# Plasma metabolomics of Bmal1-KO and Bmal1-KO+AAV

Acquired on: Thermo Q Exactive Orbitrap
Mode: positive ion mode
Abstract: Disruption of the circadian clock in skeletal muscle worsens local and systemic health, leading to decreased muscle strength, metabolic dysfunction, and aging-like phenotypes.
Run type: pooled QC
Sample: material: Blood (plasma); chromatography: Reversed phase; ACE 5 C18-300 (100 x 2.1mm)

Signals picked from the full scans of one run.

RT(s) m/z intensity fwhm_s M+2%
35 88.981 2.4e5 3 -
35 106.008 1.8e5 3 -
35 163.017 7.1e4 2 -
35 162.981 7.0e4 2 -
35 158.999 6.3e4 3 -
35 127.007 5.9e4 2 -
35 162.045 4.7e4 2 -
35 207.007 4.4e4 2 -
35 119.040 4.0e4 1 -
35 134.003 9.5e4 3 -
35 274.047 9.5e4 4 -
35 134.039 7.0e4 2 -
35 177.033 6.3e4 2 -
35 252.961 4.0e4 2 -
35 181.064 3.9e4 32 -
35 201.992 3.8e4 2 -
35 229.216 3.4e4 27 -
36 100.084 3.7e4 31 -
36 138.986 4.6e4 30 -
36 196.961 1.8e5 2 -
36 139.998 1.0e5 3 -
36 231.970 7.6e4 2 -
36 215.993 5.4e4 1 -
37 161.011 1.0e5 3 -
37 89.967 7.1e4 1 -
37 190.944 6.7e4 2 -
37 95.031 6.2e4 3 -
37 199.205 6.1e4 34 -
37 73.047 4.5e4 31 -
37 184.961 3.7e4 1 -
37 73.045 3.3e4 30 -
37 178.901 3.0e5 2 -
37 115.481 3.0e5 3 -
37 96.470 2.6e5 2 -
37 151.907 2.5e5 2 -
37 105.476 2.3e5 3 -
37 224.956 2.3e5 2 -
37 132.902 2.2e5 2 -
37 114.497 2.2e5 2 -
37 77.958 2.1e5 2 -
37 208.954 1.8e5 2 -
37 151.949 1.6e5 3 -
37 123.013 1.4e5 2 -
37 111.995 1.4e5 2 -
37 91.524 1.4e5 1 -
37 83.038 1.4e5 2 -
37 82.014 1.3e5 3 -
37 82.023 1.2e5 2 -
37 130.994 1.2e5 2 -
37 214.917 1.0e5 2 -
37 101.096 1.0e5 35 -
37 167.963 9.5e4 3 -
37 136.495 8.8e4 3 -
37 101.991 8.0e4 2 -
37 108.053 7.3e4 35 -
37 110.477 6.9e4 2 -
37 123.003 4.7e4 2 -
37 81.015 3.8e5 3 -
37 102.034 3.8e5 3 -
37 97.029 3.5e5 34 -
37 88.465 3.5e5 2 -
37 156.014 3.4e5 3 -
37 198.957 2.9e5 2 -
37 200.912 2.8e5 2 -
37 88.525 2.7e5 3 -
37 152.906 2.5e5 3 -
37 93.984 2.4e5 2 -
37 70.515 2.3e5 2 -
37 114.981 2.2e5 3 -
37 129.491 1.8e5 2 -
37 125.486 1.7e5 3 -
37 88.521 1.7e5 2 -
37 114.988 1.7e5 2 -
37 100.932 1.6e5 3 -
37 80.016 1.5e5 1 -
37 100.025 1.5e5 3 -
37 97.534 1.4e5 2 -
37 119.482 1.4e5 2 -
37 86.026 1.3e5 3 -
37 174.024 1.3e5 2 -
37 221.928 1.3e5 2 -
37 128.487 1.2e5 2 -
37 88.953 1.1e5 2 -
37 228.907 1.1e5 2 -
37 79.517 1.1e5 3 -
37 141.013 1.0e5 3 -
37 232.927 1.0e5 2 -
37 225.540 9.5e4 2 -
37 147.989 8.9e4 2 -
37 107.974 8.8e4 2 -
37 194.973 8.7e4 2 -
37 356.069 8.6e4 27 -
37 205.971 8.2e4 2 -
37 166.986 7.6e4 2 -
37 139.034 7.3e4 3 -
37 143.486 7.3e4 1 -
37 192.976 7.0e4 2 -
37 138.912 6.7e4 1 -
37 101.008 6.5e4 1 -
37 163.002 6.5e4 2 -
37 242.934 6.4e4 2 -
37 262.886 6.4e4 1 -
37 312.859 6.4e4 2 -
37 147.080 5.6e4 6 -
37 216.950 5.5e4 2 -
37 219.927 5.5e4 1 -
37 163.045 5.2e4 2 -
37 192.939 3.5e5 2 -
37 129.979 2.7e5 2 -
37 140.961 2.4e5 3 -
37 290.882 2.2e5 2 -
37 138.497 2.1e5 3 -
37 222.929 1.8e5 2 -
37 137.997 1.8e5 2 -
37 90.020 1.8e5 3 -
37 249.938 1.6e5 2 -
37 86.963 1.5e5 3 -
37 178.009 1.5e5 2 -
37 142.958 1.4e5 2 -
37 162.007 1.2e5 2 -
37 141.025 1.2e5 3 -
37 146.996 9.7e4 3 -
37 136.982 9.7e4 2 -
37 238.945 9.5e4 2 -
37 220.928 8.6e4 2 -
37 241.938 8.4e4 2 -
37 327.007 8.3e4 8 -
37 173.929 8.0e4 2 -
37 87.526 7.6e4 2 -
37 137.496 7.4e4 3 -
37 271.916 7.3e4 2 -
37 176.030 6.7e4 5 -
37 169.960 6.4e4 2 -
37 190.979 6.2e4 3 -
37 173.022 6.1e4 3 -
37 129.002 5.9e4 1 -
37 71.030 5.5e4 1 -
37 199.996 3.6e5 3 -
37 138.997 2.9e5 3 -
37 157.974 2.9e5 4 -
37 100.033 2.7e5 3 -
37 83.536 2.1e5 2 -
37 153.032 2.0e5 3 -
37 158.970 1.9e5 3 -
37 91.025 1.8e5 2 -
37 217.988 1.3e5 2 -
37 216.967 1.3e5 2 -
37 164.029 1.3e5 2 -
37 153.948 1.2e5 2 -
37 146.019 1.2e5 2 -
37 72.009 1.1e5 2 -
37 247.942 1.0e5 3 -
37 167.029 1.0e5 2 -
37 87.465 9.4e4 2 -
37 96.531 9.3e4 3 -
37 111.968 8.6e4 3 -
37 164.041 8.2e4 2 -
37 100.029 7.7e4 3 -
37 125.019 7.6e4 3 -
37 136.035 7.3e4 2 -
37 519.138 6.4e4 34 -
37 248.900 6.3e4 2 -
37 206.022 5.9e4 3 -
37 160.964 5.7e4 4 -
37 270.916 5.4e4 2 -
38 173.030 3.3e5 3 -
38 152.035 1.6e5 3 -
38 288.927 9.9e4 2 -
38 101.528 9.7e4 2 -
38 174.991 7.6e4 3 -
38 95.968 6.8e4 3 -
38 158.154 6.3e4 36 -
38 193.158 5.8e4 3 -
38 135.994 4.7e4 3 -
38 134.997 1.5e5 2 -
38 153.013 1.4e5 3 -
38 103.521 7.3e4 3 -
38 133.065 6.5e4 36 -
38 209.980 5.6e4 2 -
38 72.937 5.0e4 2 -
38 186.964 1.4e5 3 -
38 177.980 8.2e4 3 -
38 195.174 5.2e4 3 -
38 73.532 5.0e4 2 -
38 76.040 4.1e4 3 -
38 172.956 6.6e4 2 -
38 121.035 5.7e4 2 -
38 102.055 5.4e4 3 -
38 94.065 4.0e4 2 -
39 279.158 1.1e5 36 -
39 148.953 5.4e4 1 -
39 262.164 5.1e4 10 -
39 218.110 4.9e4 2 -
39 165.982 4.2e4 1 -
39 154.130 4.0e4 2 -
39 189.127 3.5e4 2 -
39 170.973 3.6e5 2 -
39 152.962 9.2e4 2 -
39 85.085 7.1e4 117 -
39 211.169 4.4e4 2 -
